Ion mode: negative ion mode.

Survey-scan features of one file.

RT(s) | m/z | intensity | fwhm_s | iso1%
248 | 267.089 | 3.9e1 | 3 | -
248 | 223.060 | 1.3e1 | 4 | -
249 | 150.922 | 4.1e0 | 3 | -
249 | 649.156 | 2.6e1 | 4 | -
249 | 657.166 | 1.5e1 | 5 | -
249 | 179.053 | 9.1e0 | 3 | -
249 | 117.930 | 7.1e0 | 3 | -
249 | 306.090 | 4.1e0 | 3 | -
250 | 433.204 | 1.5e1 | 3 | -
250 | 134.989 | 1.2e1 | 14 | -
250 | 372.050 | 1.1e1 | 5 | -
250 | 162.973 | 8.1e0 | 3 | -
250 | 112.983 | 7.1e0 | 6 | -
251 | 729.245 | 2.4e1 | 3 | -
251 | 162.900 | 5.1e0 | 5 | -
251 | 564.110 | 1.1e1 | 2 | -
252 | 447.049 | 2.0e1 | 3 | -
252 | 514.210 | 2.9e1 | 3 | -
252 | 477.067 | 1.1e1 | 3 | -
252 | 145.932 | 8.1e0 | 7 | -
253 | 507.168 | 1.9e1 | 3 | -
253 | 438.182 | 3.9e1 | 3 | -
253 | 770.216 | 1.1e1 | 4 | -
253 | 479.058 | 6.1e0 | 4 | -
254 | 611.137 | 5.3e0 | 5 | -
255 | 162.987 | 1.5e1 | 4 | -
256 | 404.089 | 3.7e1 | 3 | -
256 | 662.193 | 2.9e1 | 5 | -
256 | 102.947 | 1.7e1 | 9 | -
256 | 799.257 | 5.1e0 | 4 | -
256 | 491.985 | 4.1e0 | 3 | -
256 | 116.931 | 3.5e1 | 3 | -
256 | 536.966 | 1.6e1 | 5 | -
256 | 100.932 | 8.1e0 | 6 | -
256 | 981.284 | 5.1e0 | 3 | -
257 | 161.047 | 2.8e1 | 3 | -
257 | 383.090 | 8.9e0 | 2 | -
257 | 183.014 | 1.5e1 | 3 | -
258 | 101.025 | 3.3e1 | 3 | -
258 | 116.926 | 3.4e1 | 3 | -
